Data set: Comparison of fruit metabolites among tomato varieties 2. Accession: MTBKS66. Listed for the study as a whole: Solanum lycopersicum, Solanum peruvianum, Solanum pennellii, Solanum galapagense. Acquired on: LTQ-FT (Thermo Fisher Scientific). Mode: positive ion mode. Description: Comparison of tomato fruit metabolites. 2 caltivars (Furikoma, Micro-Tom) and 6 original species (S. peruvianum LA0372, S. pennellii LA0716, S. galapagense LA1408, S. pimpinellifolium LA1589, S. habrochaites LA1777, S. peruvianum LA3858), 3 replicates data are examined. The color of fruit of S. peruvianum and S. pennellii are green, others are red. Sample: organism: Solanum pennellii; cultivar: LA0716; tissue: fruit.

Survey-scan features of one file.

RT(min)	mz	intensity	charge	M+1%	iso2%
21.88	576.394	9.3e6	1	39	-
21.88	688.703	5.8e6	3	120	-
21.88	1033.063	2.5e6	1	19	-
21.88	516.769	1.5e6	-	-	-
21.88	1033.533	1.2e6	-	-	-
21.88	414.341	8.8e5	-	-	-
21.88	688.690	8.5e5	3	107	-
21.88	577.391	7.5e5	-	-	-
21.88	738.454	4.3e5	1	46	-
21.88	870.501	4.2e5	1	51	-
21.88	414.336	2.0e5	-	-	-
21.91	1032.502	9.9e5	1	74	32
21.91	576.381	7.0e5	1	36	-
21.91	1032.472	2.4e5	-	-	-
21.91	436.252	1.9e5	-	-	-
21.94	1062.578	9.5e5	2	115	-
21.94	465.759	2.7e5	-	-	-
21.94	1065.596	2.6e5	-	-	-
21.97	708.712	3.6e6	3	125	-
21.97	719.391	1.1e6	3	122	-
21.97	532.792	6.9e5	-	-	-
21.97	709.033	5.5e5	-	-	-
21.97	637.402	3.1e5	-	-	-
21.97	709.020	2.3e5	-	-	-
22.00	1092.581	2.0e7	1	64	21
22.00	546.787	1.9e7	2	62	-
22.00	636.418	1.3e7	1	40	6
22.00	728.721	9.5e6	3	119	-
22.00	1093.088	4.5e6	-	-	-
22.00	1092.552	3.3e6	1	49	11
22.00	546.779	2.6e6	2	63	-
22.00	457.161	2.6e6	-	-	-
22.00	636.408	1.8e6	1	38	-
22.00	729.040	1.5e6	-	-	-
22.00	1152.597	1.3e6	2	81	-
22.00	474.364	7.6e5	-	-	-
22.00	798.481	4.8e5	-	-	-
22.00	884.520	4.3e5	-	-	-
22.00	930.527	4.1e5	-	-	-
22.00	619.218	3.6e5	-	-	-
